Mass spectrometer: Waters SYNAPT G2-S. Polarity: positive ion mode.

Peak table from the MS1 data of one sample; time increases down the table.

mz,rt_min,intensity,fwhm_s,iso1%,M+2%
808.250,2.66,1.9e3,14,26,-
251.139,2.66,1.3e3,17,-,-
836.246,2.66,4.8e2,8,-,-
837.232,2.66,4.5e2,11,-,-
755.732,2.66,4.2e2,9,67,-
164.037,2.66,3.8e2,18,-,-
126.022,2.68,1.7e3,41,-,-
729.228,2.68,1.3e3,13,62,-
387.124,2.68,6.0e2,11,-,-
355.134,2.68,3.8e2,9,-,-
197.007,2.69,7.2e2,26,-,-
161.136,2.69,5.2e2,43,-,-
170.092,2.72,1.3e3,24,-,-
177.054,2.72,1.0e3,32,-,-
184.097,2.72,8.6e2,12,-,-
359.124,2.72,7.3e2,7,-,-
178.054,2.72,6.3e2,15,-,-
206.045,2.72,5.7e2,24,-,-
120.081,2.72,4.9e2,28,-,-
280.137,2.72,4.6e2,24,-,-
106.029,2.74,4.5e2,24,-,-
160.043,2.74,4.2e2,21,-,-
108.044,2.74,3.9e2,16,-,-
270.170,2.76,1.8e3,7,28,-
252.159,2.76,1.5e3,8,28,-
109.065,2.76,1.1e3,8,-,-
177.127,2.76,6.9e2,9,-,-
272.063,2.77,8.1e2,34,-,-
208.097,2.81,5.8e2,6,-,-
135.055,2.84,1.3e3,24,-,-
181.061,2.84,1.3e3,24,-,-
126.066,2.84,9.6e2,16,-,-
116.107,2.84,8.9e2,11,-,-
158.061,2.84,7.0e2,8,-,-
233.092,2.86,1.7e3,11,22,-
500.053,2.86,6.4e2,8,-,-
287.043,2.86,4.1e2,11,-,-
442.057,2.88,9.3e2,13,-,-
556.051,2.88,5.5e2,12,-,-
175.072,2.88,4.9e2,19,-,-
182.088,2.88,4.5e2,17,-,-
605.061,2.89,1.6e3,19,-,-
716.059,2.91,6.9e2,15,-,-
550.061,2.91,6.8e2,19,-,-
311.548,2.91,5.0e2,15,-,-
819.080,2.91,4.7e2,9,-,-
740.562,2.91,4.3e2,6,-,-
711.064,2.93,1.2e3,12,-,-
471.555,2.93,1.1e3,18,-,-
177.043,2.93,9.2e2,19,-,-
495.061,2.93,5.6e2,20,-,-
526.556,2.93,5.2e2,7,-,-
475.549,2.93,4.8e2,16,-,-
336.053,2.95,1.5e3,22,-,-
391.053,2.95,1.4e3,20,-,-
712.064,2.95,1.2e3,19,-,-
819.071,2.95,9.0e2,12,-,-
821.063,2.95,6.0e2,17,-,-
717.056,2.95,5.9e2,16,-,-
449.047,2.95,5.1e2,13,-,-
283.048,2.95,5.0e2,21,-,-
793.566,2.95,4.2e2,16,72,-
820.403,2.95,4.1e2,12,-,-
552.058,2.96,1.5e3,19,-,-
472.553,2.96,1.1e3,13,-,-
714.061,2.96,1.1e3,19,-,-
609.055,2.96,1.0e3,19,-,-
450.046,2.96,9.5e2,22,-,-
555.054,2.96,7.2e2,14,48,-
603.064,2.96,6.4e2,18,-,-
178.090,2.96,5.4e2,7,-,-
147.063,2.96,4.0e2,36,-,-
738.566,2.96,4.0e2,11,-,-
761.229,2.96,3.8e2,12,-,-
606.059,2.99,1.7e3,17,-,-
553.056,2.99,1.2e3,19,-,-
554.054,2.99,1.2e3,19,-,-
126.055,2.99,1.0e3,31,-,-
339.048,2.99,7.9e2,19,-,-
395.046,2.99,7.6e2,21,-,-
287.045,2.99,5.7e2,9,-,-
658.062,2.99,5.7e2,12,-,-
823.066,2.99,4.3e2,18,-,-
393.050,3.01,1.4e3,22,-,-
715.061,3.01,1.2e3,20,-,-
442.059,3.01,1.2e3,10,-,-
551.059,3.01,9.8e2,17,-,-
710.068,3.01,5.2e2,11,-,-
418.552,3.01,5.0e2,18,-,-
610.051,3.01,4.6e2,15,61,-
443.055,3.01,4.2e2,16,-,-
709.075,3.01,3.9e2,9,-,-
713.063,3.03,1.4e3,20,-,-
604.061,3.03,1.0e3,17,-,-
342.044,3.03,1.0e3,21,-,-
473.552,3.03,9.1e2,19,-,-
498.056,3.03,6.8e2,20,-,-
470.556,3.03,6.4e2,19,-,-
389.056,3.03,5.9e2,12,-,-
312.546,3.03,5.3e2,18,-,-
660.061,3.03,5.3e2,20,-,-
392.050,3.03,4.4e2,12,-,-
578.557,3.03,4.3e2,16,-,-
817.072,3.03,4.2e2,18,78,-
505.047,3.03,4.0e2,20,-,-
503.049,3.04,1.1e3,21,-,-
179.040,3.04,8.7e2,21,-,-
285.047,3.04,8.1e2,23,-,-
821.072,3.04,5.3e2,5,-,-
337.052,3.04,5.0e2,18,-,-
525.557,3.04,3.8e2,15,-,-
580.559,3.06,3.8e2,9,-,-
474.550,3.08,7.1e2,18,-,-
218.102,3.09,4.4e2,12,-,-
182.047,3.11,8.1e2,10,-,-
203.052,3.11,4.2e2,22,-,-
151.076,3.11,3.9e2,27,-,-
147.044,3.13,1.3e3,9,-,-
177.054,3.13,1.0e3,7,-,-
178.053,3.13,8.6e2,7,-,-
217.097,3.13,5.1e2,11,-,-
211.107,3.13,4.9e2,12,-,-
164.037,3.13,4.9e2,6,-,-
235.107,3.13,4.6e2,8,-,-
294.180,3.13,4.3e2,12,-,-
398.252,3.13,4.1e2,9,-,-
167.070,3.13,3.9e2,8,-,-
244.104,3.13,3.8e2,6,-,-
179.070,3.15,1.2e3,6,-,-
137.059,3.15,8.5e2,6,-,-
205.096,3.15,8.2e2,8,-,-
326.196,3.15,8.2e2,5,-,-
119.049,3.15,6.6e2,8,-,-
145.028,3.15,6.2e2,6,-,-
225.109,3.15,5.8e2,6,-,-
200.129,3.15,5.7e2,7,-,-
149.096,3.15,5.6e2,9,-,-
198.112,3.15,5.6e2,6,-,-
114.055,3.15,5.5e2,7,-,-
193.133,3.15,5.5e2,28,-,-
138.055,3.15,5.1e2,8,-,-
223.107,3.15,3.9e2,11,-,-
202.107,3.15,3.7e2,6,-,-
310.164,3.16,1.4e3,12,30,-
172.097,3.16,1.2e3,11,-,-
261.094,3.16,1.0e3,10,-,-
239.138,3.16,9.7e2,9,-,-
169.061,3.16,9.4e2,6,-,-
196.097,3.16,8.4e2,8,-,-
174.091,3.16,7.8e2,14,-,-
146.096,3.16,6.5e2,16,-,-
149.071,3.16,6.4e2,27,-,-
184.096,3.16,5.7e2,13,-,-
416.264,3.16,5.7e2,12,-,-
178.098,3.16,5.5e2,6,-,-
128.071,3.16,5.4e2,8,-,-
212.091,3.16,5.4e2,11,-,-
280.137,3.16,5.4e2,18,-,-
265.153,3.16,5.3e2,25,-,-
125.071,3.16,5.3e2,14,-,-
182.048,3.16,5.3e2,21,-,-
296.158,3.16,5.2e2,7,-,-
274.108,3.16,5.0e2,12,-,-
197.128,3.16,5.0e2,8,-,-
232.117,3.16,4.9e2,6,-,-
123.055,3.16,4.7e2,7,-,-
319.176,3.16,4.7e2,7,-,-
200.035,3.16,4.6e2,6,-,-
210.112,3.16,4.4e2,26,-,-
168.066,3.16,3.8e2,8,-,-
107.085,3.16,3.8e2,33,-,-
327.100,3.16,3.8e2,10,-,-
266.138,3.18,1.6e3,12,-,-
269.095,3.18,1.3e3,8,26,-
134.096,3.18,1.2e3,15,-,-
255.134,3.18,1.2e3,9,-,-
237.148,3.18,1.0e3,60,-,-
216.123,3.18,9.4e2,8,-,-
181.097,3.18,8.5e2,11,-,-
224.128,3.18,7.1e2,14,-,-
191.081,3.18,5.5e2,8,-,-
238.105,3.18,5.4e2,8,-,-
208.098,3.18,5.3e2,10,-,-
162.091,3.18,5.3e2,22,-,-
126.091,3.18,5.3e2,11,-,-
292.164,3.18,5.2e2,12,-,-
307.044,3.18,4.5e2,16,-,-
189.126,3.18,4.2e2,13,-,-
165.128,3.18,4.0e2,28,-,-
212.102,3.18,4.0e2,6,-,-
304.165,3.18,4.0e2,11,-,-
253.154,3.18,3.9e2,20,-,-
168.102,3.18,3.8e2,23,-,-
313.070,3.20,1.1e3,7,-,-
272.091,3.20,8.5e2,5,-,-
489.100,3.20,8.3e2,8,-,-
281.169,3.20,8.3e2,8,-,-
290.148,3.20,7.6e2,8,-,-
234.133,3.20,6.8e2,8,-,-
169.133,3.20,6.4e2,18,-,-
267.120,3.20,6.0e2,8,-,-
240.123,3.20,6.0e2,18,-,-
306.131,3.20,4.9e2,9,-,-
226.180,3.20,4.8e2,11,-,-
256.154,3.20,4.8e2,25,-,-
254.138,3.20,4.6e2,12,-,-
194.117,3.20,4.3e2,16,-,-
285.126,3.20,4.3e2,10,-,-
178.087,3.21,5.3e2,13,-,-
281.148,3.21,4.9e2,12,-,-
224.089,3.21,4.3e2,13,-,-
161.107,3.21,4.2e2,17,-,-
350.122,3.21,4.0e2,11,-,-
299.159,3.23,1.5e3,8,-,-
279.093,3.23,7.5e2,37,29,-
209.129,3.23,6.3e2,15,-,-
267.138,3.23,4.7e2,7,-,-
427.172,3.23,4.2e2,24,-,-
187.123,3.26,1.4e3,9,-,-
207.113,3.26,9.9e2,14,-,-
158.097,3.26,6.5e2,12,-,-
297.088,3.26,4.5e2,11,-,-
123.092,3.26,4.3e2,13,-,-
145.133,3.26,4.0e2,15,-,-
191.118,3.28,1.5e3,7,-,-
148.112,3.28,1.5e3,9,-,-
284.331,3.28,1.2e3,35,-,-
167.118,3.28,8.3e2,27,-,-
206.045,3.28,7.4e2,9,-,-
124.039,3.28,4.9e2,14,-,-
135.030,3.28,4.3e2,23,-,-
313.123,3.28,3.9e2,12,-,-
240.268,3.29,1.6e3,31,-,-
334.337,3.29,1.4e3,43,-,-
219.113,3.29,1.3e3,17,-,-
487.508,3.29,7.6e2,4,-,-
175.148,3.29,6.8e2,10,-,-
133.101,3.29,6.6e2,7,-,-
266.161,3.29,4.8e2,12,-,-
150.055,3.29,4.4e2,31,-,-
121.101,3.29,4.1e2,30,-,-
433.111,3.31,1.2e3,24,26,-
379.135,3.31,9.3e2,18,-,-
259.096,3.31,6.6e2,5,-,-
411.197,3.31,6.5e2,19,-,-
261.124,3.31,6.4e2,15,-,-
166.072,3.31,5.7e2,20,-,-
208.169,3.31,5.4e2,42,-,-
233.128,3.31,5.2e2,10,-,-
148.076,3.31,4.8e2,9,-,-
184.082,3.31,4.1e2,5,-,-
477.225,3.33,8.1e2,8,30,-
233.158,3.33,6.3e2,24,-,-
423.160,3.33,5.8e2,13,-,-
363.162,3.33,5.3e2,19,-,-
445.113,3.35,6.5e2,10,-,-
329.152,3.35,5.9e2,17,-,-
368.077,3.35,4.2e2,16,-,-
319.136,3.36,7.9e2,19,-,-
368.170,3.36,6.9e2,8,-,-
269.082,3.36,6.4e2,8,-,-
306.965,3.36,6.1e2,21,-,-
424.196,3.36,4.1e2,9,-,-
225.009,3.36,3.7e2,27,-,-
182.067,3.38,1.4e3,17,-,-
362.369,3.38,1.2e3,37,-,-
152.107,3.38,1.1e3,26,-,-
135.092,3.38,8.8e2,22,-,-
153.041,3.38,6.7e2,12,-,-
193.097,3.38,6.4e2,16,-,-
184.043,3.38,5.9e2,24,-,-
189.051,3.38,5.1e2,13,-,-
225.160,3.38,5.0e2,20,-,-
247.075,3.38,4.6e2,23,-,-
220.061,3.38,3.9e2,14,-,-
116.071,3.40,1.9e3,25,-,-
158.027,3.40,1.5e3,13,-,-
486.502,3.40,1.5e3,46,45,-
301.212,3.40,1.5e3,7,-,-
268.299,3.40,1.2e3,21,-,-
177.164,3.40,1.1e3,23,19,-
285.145,3.40,9.0e2,12,-,-
173.165,3.40,6.1e2,18,-,-
302.216,3.40,5.2e2,4,-,-
221.128,3.40,4.1e2,30,-,-
264.142,3.42,6.6e2,25,-,-
322.939,3.42,6.1e2,16,-,-
182.190,3.42,5.9e2,16,-,-
259.075,3.42,5.8e2,21,-,-
258.115,3.42,5.5e2,8,-,-
553.293,3.42,4.8e2,24,-,-
130.050,3.42,4.5e2,33,-,-
269.009,3.42,4.5e2,13,-,-
225.123,3.42,3.9e2,19,-,-
503.117,3.43,1.1e3,18,-,-
550.625,3.43,9.8e2,22,-,-
154.122,3.43,7.3e2,16,-,-
149.060,3.43,6.2e2,44,-,-
263.084,3.43,5.3e2,17,-,-
339.123,3.43,4.8e2,7,-,-
296.196,3.43,4.7e2,17,-,-
283.165,3.43,4.1e2,17,-,-
285.335,3.43,4.0e2,12,-,-
240.987,3.43,3.9e2,20,-,-
107.049,3.45,1.3e3,20,-,-
133.065,3.45,1.1e3,8,-,-
305.303,3.45,9.8e2,47,-,-
182.118,3.45,8.1e2,17,-,-
285.121,3.45,7.9e2,16,-,-
136.076,3.45,7.0e2,20,-,-
246.170,3.45,6.5e2,14,-,-
302.195,3.45,5.9e2,13,-,-
365.102,3.45,5.8e2,9,-,-
269.097,3.45,4.1e2,16,-,-
223.144,3.45,3.8e2,16,-,-
308.104,3.47,1.7e3,9,22,-
372.237,3.47,1.4e3,18,22,-
419.133,3.47,1.2e3,8,-,-
195.112,3.47,1.2e3,14,-,-
309.111,3.47,8.6e2,8,-,-
189.053,3.47,6.3e2,15,-,-
182.081,3.47,5.7e2,9,-,-
101.008,3.47,5.4e2,34,-,-
125.025,3.47,5.3e2,29,-,-
423.198,3.47,5.2e2,15,-,-
441.115,3.48,1.5e3,8,21,-
283.111,3.48,1.1e3,36,-,-
310.211,3.48,1.0e3,10,-,-
267.101,3.48,9.2e2,10,-,-
268.117,3.48,9.2e2,15,-,-
266.141,3.48,8.8e2,11,-,-
266.151,3.48,7.9e2,7,-,-
191.143,3.48,6.8e2,10,-,-
142.034,3.48,5.6e2,23,-,-
233.154,3.48,4.6e2,9,-,-
238.069,3.48,4.5e2,7,-,-
687.193,3.48,4.4e2,29,-,-
615.402,3.48,4.3e2,28,-,-
133.076,3.48,4.2e2,18,-,-
407.167,3.48,4.0e2,16,-,-
337.109,3.48,3.9e2,8,-,-
449.106,3.50,1.8e3,9,28,-
519.112,3.50,1.5e3,6,25,-
125.108,3.50,1.2e3,11,-,-
194.104,3.50,1.1e3,12,-,-
179.118,3.50,7.9e2,19,-,-
229.155,3.50,7.5e2,29,-,-
199.064,3.50,6.0e2,7,-,-
154.072,3.50,6.0e2,19,-,-
268.164,3.50,5.2e2,18,-,-
305.159,3.50,4.8e2,17,-,-
227.140,3.50,4.7e2,8,-,-
487.063,3.50,4.6e2,9,-,-
244.118,3.50,4.2e2,13,-,-
296.159,3.50,3.7e2,16,-,-
266.149,3.53,1.2e3,14,15,-
167.082,3.53,6.5e2,12,-,-
267.132,3.53,5.1e2,7,-,-
326.143,3.53,4.7e2,9,-,-
327.165,3.53,3.8e2,5,-,-
269.149,3.55,7.8e2,15,-,-
319.176,3.55,4.0e2,10,-,-
130.123,3.55,3.8e2,17,-,-
143.030,3.56,1.3e3,54,-,-
216.123,3.56,7.0e2,12,-,-
213.087,3.58,6.6e2,17,-,-
282.145,3.58,5.0e2,17,-,-
292.164,3.58,4.4e2,5,-,-
158.398,3.58,3.9e2,9,-,-
114.066,3.58,3.8e2,21,-,-
158.412,3.60,5.2e2,8,-,-
115.075,3.60,4.7e2,10,-,-
274.165,3.60,4.2e2,19,-,-
273.048,3.62,6.2e2,14,-,-
257.095,3.63,8.9e2,14,-,-
493.280,3.65,9.5e2,15,34,-
190.050,3.65,4.0e2,8,-,-
324.227,3.65,3.7e2,8,-,-
315.227,3.67,1.9e3,24,24,-
165.066,3.67,1.1e3,15,-,-
256.104,3.67,9.8e2,14,-,-
112.112,3.67,8.4e2,10,-,-
158.424,3.67,5.1e2,21,-,-
244.118,3.67,4.2e2,5,-,-
158.389,3.68,4.6e2,5,-,-
151.039,3.68,4.5e2,10,-,-
142.086,3.68,4.4e2,15,-,-
158.428,3.70,4.1e2,16,-,-
158.081,3.72,7.5e2,17,-,-
189.052,3.72,5.2e2,10,-,-
158.402,3.72,4.7e2,12,-,-
328.071,3.74,3.9e2,12,-,-
237.148,3.75,1.8e3,8,25,-
135.080,3.75,1.2e3,9,-,-
154.086,3.75,9.9e2,20,-,-
162.055,3.75,8.5e2,13,-,-
140.107,3.75,7.6e2,29,-,-
439.193,3.75,6.4e2,6,-,-
217.097,3.75,6.2e2,12,-,-
144.081,3.77,1.8e3,8,14,-
